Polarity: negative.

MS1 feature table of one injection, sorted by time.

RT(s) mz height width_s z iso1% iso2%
323 183.016 1.5e1 8 - - -
323 895.348 1.0e1 6 - - -
324 757.233 3.7e1 6 - - -
324 162.983 1.3e1 4 - - -
324 223.097 4.1e1 3 - - -
324 532.073 2.3e1 3 - - -
324 417.155 2.3e1 3 - - -
325 179.107 3.1e1 4 - - -
325 699.267 3.0e1 5 - - -
325 439.073 1.4e1 3 - - -
325 743.288 9.1e0 3 - - -
326 694.113 1.8e1 4 - - -
326 746.287 7.1e0 3 - - -
326 385.140 5.4e1 4 - - -
326 613.154 5.2e1 3 - - -
326 409.178 1.7e1 2 - - -
326 307.083 1.6e1 3 - - -
326 224.069 9.1e0 4 - - -
327 573.154 5.3e1 3 - - -
327 733.066 2.4e1 3 - - -
327 607.155 1.9e1 6 - - -
327 277.074 1.8e1 4 - - -
327 742.062 1.7e1 4 - - -
327 621.148 1.5e1 4 - - -
327 118.992 8.9e0 6 - - -
327 695.087 2.4e1 4 - - -
327 869.295 1.4e1 4 - - -
327 507.101 1.0e1 4 - - -
328 825.027 1.1e1 4 - - -
328 117.932 8.1e0 6 - - -
328 681.367 3.2e1 5 - - -
328 734.094 3.2e1 3 - - -
329 681.351 2.4e1 5 - - -
330 387.149 1.9e1 6 - - -
331 112.986 1.5e1 5 - - -
332 187.097 3.3e1 3 - - -
332 691.094 2.2e1 3 - - -
332 183.016 1.6e1 5 - - -
332 117.931 1.3e1 4 - - -
333 501.162 2.5e1 4 - - -
333 102.953 2.1e1 4 - - -
333 535.309 2.4e1 5 - - -
333 164.047 5.6e0 3 - - -
334 419.128 1.8e1 6 - - -
334 103.920 1.7e1 14 - - -
334 867.293 1.3e1 4 - - -
334 544.179 1.2e1 4 - - -
335 206.974 3.1e1 7 - - -
335 115.919 1.7e1 7 - - -
335 100.936 1.3e1 14 - - -
336 635.288 5.1e0 5 - - -
337 146.940 1.3e1 3 - - -
337 218.872 1.1e1 3 - - -
337 165.903 9.4e0 4 - - -
338 678.127 2.1e1 6 - - -
338 523.341 2.5e1 4 - - -
338 745.260 2.3e1 4 - - -
339 523.348 2.5e1 4 - - -
339 471.185 1.5e1 4 - - -
339 173.872 1.0e1 10 - - -
339 118.994 9.9e0 5 - - -
340 225.113 4.8e1 5 - - -
340 112.983 1.0e1 5 - - -
340 621.335 8.7e0 4 - - -
341 387.158 2.5e1 5 - - -
342 678.131 1.6e1 4 - - -
343 427.154 5.5e1 4 - - -
343 640.062 3.7e1 7 - - -
343 775.305 1.8e1 3 - - -
344 427.163 4.4e1 5 - - -
344 663.272 3.0e1 4 - - -
344 510.098 2.9e1 3 - - -
344 522.325 1.4e1 6 - - -
344 577.314 1.3e1 3 - - -
345 115.922 2.3e1 24 - - -
345 731.056 1.2e1 7 - - -
345 262.857 1.2e1 10 - - -
345 101.934 6.1e0 5 - - -
345 693.090 2.9e1 5 - - -
345 1236.242 1.7e1 3 - - -
345 134.989 1.3e1 3 - - -
345 776.306 1.1e1 3 - - -
346 717.089 3.4e1 5 - - -
346 607.156 2.0e1 3 - - -
346 780.310 1.7e1 6 - - -
346 385.114 1.2e1 3 - - -
346 786.077 1.1e1 4 - - -
346 690.092 3.3e1 4 - - -
346 613.156 2.8e1 3 - - -
346 707.118 2.1e1 5 - - -
347 839.295 4.6e1 3 - - -
347 795.272 1.9e1 4 - - -
347 779.290 3.2e1 7 - - -
347 692.105 2.5e1 5 - - -
347 764.312 2.3e1 5 - - -
347 777.284 2.2e1 6 - - -
348 206.973 1.6e1 5 - - -
348 837.298 1.0e1 3 - - -
348 677.125 4.4e1 6 - - -
349 100.936 1.8e1 12 - - -
349 218.870 1.2e1 5 - - -
349 853.354 5.1e0 4 - - -
349 783.288 5.1e0 5 - - -
349 178.976 1.6e1 10 - - -
351 146.936 1.6e1 6 - - -
351 520.051 1.3e1 3 - - -
351 133.019 1.1e1 3 - - -
351 179.110 1.4e1 7 - - -
352 565.339 1.6e1 3 - - -
352 546.105 4.3e1 5 - - -
352 803.260 1.6e1 3 - - -
353 112.982 5.1e0 7 - - -
353 206.970 2.5e1 5 - - -
353 179.106 1.4e1 6 - - -
353 144.923 1.0e1 3 - - -
353 736.095 1.0e1 5 - - -
354 115.919 2.3e1 3 - - -
354 183.016 1.5e1 7 - - -
354 100.932 1.4e1 6 - - -
355 574.216 7.0e0 3 - - -
355 206.974 2.4e1 7 - - -
356 117.928 1.8e1 8 - - -
356 103.921 1.5e1 11 - - -
356 787.241 1.5e1 5 - - -
356 173.877 1.2e1 7 - - -
356 678.123 1.1e1 2 - - -
356 521.327 4.7e1 10 - - -
356 543.171 3.3e1 3 - - -
357 837.339 8.1e0 5 - - -
357 793.289 1.1e1 5 - - -
358 466.203 1.0e1 5 - - -
358 859.301 9.1e0 6 - - -
358 589.273 3.2e1 4 - - -
358 587.167 2.3e1 5 - - -
359 633.253 3.5e1 4 - - -
359 677.139 2.7e1 4 - - -
359 571.251 2.0e1 5 - - -
359 593.178 1.5e1 3 - - -
359 112.986 7.1e0 4 - - -
360 162.986 1.6e1 8 - - -
360 494.294 8.1e0 3 - - -
360 532.023 3.8e1 6 - - -
360 521.337 3.7e1 4 - - -
360 579.020 1.6e1 4 - - -
360 635.025 8.1e0 3 - - -
361 546.074 5.8e1 4 - - -
361 975.187 4.5e1 3 - - -
361 955.207 2.9e1 4 1 42 -
361 586.042 4.3e1 5 - - -
361 428.107 3.5e1 4 - - -
361 133.010 1.6e1 5 - - -
361 1010.123 1.5e1 4 - - -
362 529.014 5.1e1 4 - - -
362 518.076 2.9e1 5 - - -
362 558.062 2.2e1 5 - - -
362 588.046 1.7e1 4 - - -
362 564.066 1.6e1 4 - - -
362 541.031 1.4e1 4 - - -
362 462.096 1.0e1 5 - - -
362 592.018 2.6e1 7 - - -
362 372.127 1.9e1 4 - - -
362 661.224 8.1e0 3 - - -
362 115.006 7.1e0 5 - - -
362 427.172 6.4e0 4 - - -
363 496.099 3.9e1 8 - - -
363 342.117 2.3e1 5 - - -
363 449.065 2.3e1 5 - - -
363 573.025 2.2e1 5 - - -
363 547.032 4.8e1 2 - - -
364 190.929 8.8e0 5 - - -
364 587.038 2.1e1 3 - - -
364 145.935 1.0e1 4 - - -
365 161.046 1.2e1 4 - - -
365 263.148 1.4e1 3 - - -
366 448.065 2.7e1 3 - - -
366 619.323 1.6e1 11 - - -
367 103.921 1.6e1 7 - - -
367 579.331 5.1e0 4 - - -
367 621.314 9.7e0 5 - - -
367 114.933 9.1e0 4 - - -
368 641.111 1.6e1 6 - - -
368 172.869 6.1e0 4 - - -
368 225.113 4.2e1 5 - - -
368 146.942 2.0e1 8 - - -
368 174.878 1.1e1 3 - - -
368 562.322 8.1e0 3 - - -
369 183.018 1.6e1 4 - - -
369 207.102 1.0e1 3 - - -
370 137.011 4.8e1 10 - - -
370 206.975 2.2e1 8 - - -
371 853.322 1.3e1 5 - - -
371 823.309 9.1e0 5 - - -
372 789.260 5.4e1 6 1 48 -
372 690.083 2.7e1 8 - - -
372 595.096 1.4e1 5 1 50 -
372 389.125 1.4e1 6 - - -
372 736.070 1.3e1 8 - - -
372 114.937 6.1e0 2 - - -
372 551.175 5.7e1 8 - - -
372 629.174 1.4e1 3 - - -
372 792.296 8.1e0 6 - - -
373 594.180 1.4e1 4 - - -
373 217.865 7.1e0 5 - - -
373 547.338 7.1e0 4 - - -
373 162.988 1.3e1 4 - - -
374 577.322 8.1e0 4 - - -
375 117.932 2.0e1 12 - - -
375 178.979 1.6e1 4 - - -
377 520.326 2.7e1 8 - - -
377 173.876 1.6e1 7 - - -
377 161.050 5.1e0 5 - - -
377 144.922 1.3e1 4 - - -
379 206.974 2.5e1 9 - - -
379 134.987 1.8e1 6 - - -
380 675.253 2.3e1 3 - - -
380 103.921 1.6e1 16 - - -
380 183.013 1.3e1 7 - - -
380 218.872 8.1e0 5 - - -
380 112.988 5.1e0 4 - - -
381 940.339 5.2e0 5 - - -
382 641.120 4.6e1 11 - - -
382 603.318 1.3e1 4 - - -
382 554.107 9.1e0 4 - - -
382 134.902 5.1e0 4 - - -
383 642.116 2.7e1 6 - - -
383 179.109 5.5e1 6 - - -
383 223.099 2.9e1 4 - - -
383 410.034 1.5e1 5 - - -
383 597.120 9.1e0 6 - - -
383 114.940 9.1e0 7 - - -
383 339.100 7.1e0 6 - - -
384 185.037 1.8e1 5 - - -
384 605.344 3.6e1 11 - - -
384 135.118 1.2e1 6 - - -
384 115.004 8.1e0 6 - - -
385 439.037 2.5e1 5 - - -
385 162.986 1.6e1 11 - - -
385 546.347 7.1e0 3 - - -
385 561.321 1.9e1 5 - - -
385 101.026 5.4e0 4 - - -
386 134.989 1.5e1 9 - - -
386 563.346 1.4e1 7 - - -
387 617.268 2.3e1 4 - - -
387 173.876 1.3e1 4 - - -
387 521.325 9.1e0 6 - - -
387 117.928 1.6e1 6 - - -
387 178.978 1.4e1 7 - - -
388 447.175 1.4e1 5 - - -
388 352.843 1.0e1 3 - - -
388 851.315 6.1e0 4 - - -
389 675.170 4.1e0 4 - - -
389 561.297 1.5e1 6 - - -
390 449.189 1.4e1 3 - - -
391 478.122 3.1e1 3 - - -
391 118.995 8.1e0 10 - - -
391 129.883 4.1e0 3 - - -
391 183.010 1.6e1 7 - - -
391 607.375 4.1e0 5 - - -
392 137.010 4.1e1 33 - - -
392 206.972 2.9e1 7 - - -
392 492.103 1.0e1 2 - - -
392 790.240 9.1e0 4 - - -
392 144.924 1.4e1 6 - - -
392 190.926 1.2e1 3 - - -
392 125.933 5.1e0 3 - - -
393 122.896 6.1e0 5 - - -
393 134.988 1.7e1 14 - - -
393 679.124 1.0e1 4 - - -
393 143.990 3.0e0 5 - - -
394 471.183 4.0e1 5 - - -
394 225.117 1.7e1 4 - - -
394 162.977 1.4e1 4 - - -
395 603.329 4.0e1 11 - - -
395 162.885 6.1e0 5 - - -
395 607.388 6.1e0 4 - - -
395 105.942 4.1e0 4 - - -
396 178.980 1.4e1 3 - - -
396 600.244 9.2e0 4 - - -
396 805.282 9.1e0 4 - - -
396 117.927 1.9e1 5 - - -
396 125.926 7.7e0 4 - - -
397 102.950 3.7e1 22 - - -
397 543.315 1.7e1 4 - - -
397 112.982 9.1e0 3 - - -
397 133.012 6.1e0 4 - - -
397 114.934 8.1e0 4 - - -
397 780.315 6.1e0 5 - - -
398 162.987 1.9e1 6 - - -
398 179.110 1.6e1 4 - - -
399 100.935 1.8e1 13 - - -
399 183.014 1.2e1 4 - - -
399 154.943 6.1e0 7 - - -
399 145.932 2.1e1 29 - - -
400 112.986 5.1e0 5 - - -
401 645.249 4.0e1 5 - - -
401 115.921 3.5e1 36 - - -
401 646.232 1.7e1 4 - - -
401 218.867 1.0e1 6 - - -
401 663.234 6.8e0 4 - - -
401 587.338 1.1e1 3 - - -
401 606.336 8.1e0 6 - - -
402 444.139 3.2e1 4 - - -
402 751.376 9.9e0 8 - - -
403 534.065 4.8e1 6 - - -
403 206.974 3.3e1 8 - - -
403 165.907 5.5e0 4 - - -
405 187.980 4.1e0 4 - - -
405 173.875 1.2e1 5 - - -
405 146.888 4.1e0 4 - - -
406 100.935 2.5e1 11 - - -
406 536.080 1.0e1 4 - - -
406 739.287 3.0e0 5 - - -
406 146.940 2.0e1 8 - - -
406 144.923 1.6e1 5 - - -
407 162.982 1.9e1 15 - - -
407 103.919 1.4e1 5 - - -
407 114.934 9.1e0 7 - - -
407 115.920 3.0e1 5 - - -
408 479.267 6.1e0 4 - - -
408 112.987 1.2e1 4 - - -
409 173.869 1.2e1 5 - - -
409 218.871 1.1e1 7 - - -
410 270.865 9.1e0 2 - - -
410 134.903 4.5e0 5 - - -
410 150.914 3.0e0 3 - - -
411 117.932 2.0e1 10 - - -
411 587.310 6.8e0 4 - - -
411 127.938 4.1e0 4 - - -
411 134.989 1.7e1 4 - - -
411 125.933 1.1e1 9 - - -
411 223.922 6.1e0 4 - - -
412 101.945 1.1e1 5 - - -
413 173.872 1.4e1 7 - - -
413 563.331 8.1e0 8 - - -
414 145.933 1.5e1 3 - - -
414 135.919 3.0e0 4 - - -
415 137.009 3.9e1 19 - - -
415 143.111 1.1e1 4 - - -
416 190.926 9.9e0 4 - - -
416 545.325 8.8e0 4 - - -
416 100.932 2.3e1 4 - - -
416 183.015 1.3e1 6 - - -
417 118.936 8.3e0 3 - - -
417 821.317 6.1e0 2 - - -
418 925.392 7.1e0 4 - - -
418 270.858 4.1e0 4 - - -
418 135.900 4.5e0 6 - - -
419 206.975 3.0e1 11 - - -
419 102.950 3.4e1 40 - - -
419 577.337 7.1e0 5 - - -
419 852.397 4.9e0 5 - - -
420 144.919 1.8e1 9 - - -
420 145.928 1.6e1 12 - - -
420 115.923 3.9e1 25 - - -
420 103.922 2.2e1 19 - - -
420 114.937 1.2e1 6 - - -
420 165.912 7.1e0 5 - - -
421 101.939 1.4e1 4 - - -
421 127.873 6.1e0 4 - - -
422 117.929 2.4e1 10 - - -
422 146.938 2.4e1 9 - - -
422 162.895 7.1e0 7 - - -
422 405.087 6.1e0 4 - - -
422 206.975 2.8e1 6 - - -
422 118.994 1.4e1 6 - - -
423 225.902 4.1e0 8 - - -
423 100.936 2.5e1 5 - - -
423 134.991 1.9e1 7 - - -
424 178.977 1.0e1 4 - - -
424 134.897 5.1e0 5 - - -
424 475.786 4.1e0 3 - - -
424 853.418 5.1e0 4 - - -
424 125.881 5.1e0 6 - - -
425 117.933 1.9e1 6 - - -
425 183.017 1.7e1 4 - - -
425 154.939 3.0e0 4 - - -
426 235.931 4.1e0 3 - - -
428 162.892 7.1e0 4 - - -
428 190.879 6.1e0 4 - - -
429 457.770 3.0e0 5 - - -
429 105.942 3.0e0 5 - - -
430 115.922 4.6e1 15 - - -
430 162.983 1.3e1 4 - - -
430 129.930 5.3e0 4 - - -
430 112.983 7.1e0 4 - - -
431 134.897 6.7e0 4 - - -
431 183.019 1.7e1 8 - - -
432 147.894 6.1e0 3 - - -
433 469.776 8.1e0 6 - - -
433 146.947 2.3e1 7 - - -
434 125.874 9.1e0 3 - - -
436 218.868 1.3e1 5 - - -
437 173.878 1.5e1 2 - - -
437 187.851 1.2e1 5 - - -
437 165.911 7.1e0 4 - - -
438 100.932 2.9e1 5 - - -
438 103.920 2.2e1 22 - - -
438 617.247 3.0e0 6 - - -
439 235.928 9.0e0 9 - - -
439 178.978 1.8e1 7 - - -
